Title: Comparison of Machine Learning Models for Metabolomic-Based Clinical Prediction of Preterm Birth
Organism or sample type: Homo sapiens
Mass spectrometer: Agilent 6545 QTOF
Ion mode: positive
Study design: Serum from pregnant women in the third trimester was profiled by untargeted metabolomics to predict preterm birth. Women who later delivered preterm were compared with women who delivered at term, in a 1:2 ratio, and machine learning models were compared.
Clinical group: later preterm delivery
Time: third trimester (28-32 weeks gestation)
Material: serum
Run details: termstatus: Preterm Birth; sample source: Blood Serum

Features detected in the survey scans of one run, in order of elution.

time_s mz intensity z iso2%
302 872.012 9.5e2 1 -
302 235.094 7.1e2 - -
302 153.091 6.4e2 - -
302 362.190 5.7e2 - -
302 171.101 3.8e2 - -
302 769.450 2.3e2 - -
303 114.091 4.2e2 - -
303 361.182 3.4e2 - -
303 802.477 2.8e2 - -
304 215.127 4.9e2 - -
304 872.515 1.1e3 1 -
304 823.485 5.4e2 - -
304 257.099 4.0e2 - -
304 768.452 3.8e2 - -
304 880.515 2.5e2 - -
304 927.547 9.7e2 2 -
304 984.581 3.5e2 - -
304 747.437 3.2e2 - -
305 539.303 1.0e3 - -
305 983.080 6.3e2 - -
305 241.104 9.9e2 - -
305 928.549 7.3e2 - -
305 249.109 6.5e2 - -
305 814.481 2.5e2 - -
305 534.347 2.4e2 - -
305 177.088 1.1e3 - -
305 880.018 2.8e2 - -
306 89.940 2.9e2 - -
306 983.582 8.7e2 2 -
306 929.050 3.1e2 - -
306 145.070 8.4e2 - -
306 823.987 4.1e2 - -
306 223.093 3.7e2 - -
306 767.952 3.5e2 - -
306 934.552 3.5e2 1 -
306 509.291 3.2e2 - -
307 100.998 2.6e2 - -
307 335.137 1.1e3 - -
307 287.146 5.1e2 - -
307 879.020 3.7e2 - -
307 199.131 3.2e2 - -
307 171.100 3.1e2 - -
307 189.089 6.0e2 - -
307 990.586 3.7e2 - -
308 207.063 7.5e2 - -
308 244.978 6.5e2 - -
308 211.093 3.3e2 - -
308 384.203 3.1e2 - -
308 483.292 3.4e2 - -
308 737.431 3.2e2 - -
308 943.989 2.6e2 - -
309 990.086 2.8e2 - -
309 935.054 3.8e2 - -
310 251.089 8.5e2 - -
310 879.520 4.1e2 - -
310 848.498 3.6e2 - -
310 300.216 3.3e2 - -
310 109.101 5.8e2 - -
310 774.117 2.9e2 3 -
311 269.099 6.3e2 - -
311 279.119 3.0e2 - -
311 239.125 2.8e2 - -
311 811.476 5.0e2 - -
312 291.111 7.6e2 - -
312 583.329 3.5e2 - -
312 150.090 5.5e2 - -
312 885.521 4.3e2 - -
312 240.121 3.9e2 - -
312 61.508 3.9e2 - -
312 811.808 3.2e2 - -
312 164.104 4.9e2 - -
312 267.120 3.2e2 - -
313 135.044 4.1e2 - -
313 436.259 3.3e2 - -
313 252.128 3.1e2 - -
313 212.063 4.9e2 - -
313 210.111 2.8e2 - -
313 245.117 2.4e2 - -
314 317.192 8.9e2 - -
314 293.135 3.5e2 - -
314 848.833 2.7e2 - -
315 405.209 5.0e2 - -
315 885.854 3.2e2 - -
315 217.106 3.0e2 - -
315 922.879 4.0e2 - -
316 207.159 7.3e2 - -
316 316.172 4.8e2 - -
316 731.757 4.3e2 2 -
316 996.587 3.9e2 - -
316 299.181 3.9e2 - -
316 959.901 2.8e2 - -
316 816.487 2.7e2 - -
316 283.114 7.9e2 - -
316 736.731 4.5e2 - -
316 77.998 3.3e2 - -
316 297.130 5.8e2 - -
316 725.743 3.6e2 2 -
317 959.565 5.0e2 - -
317 123.057 4.9e2 - -
317 728.748 3.7e2 - -
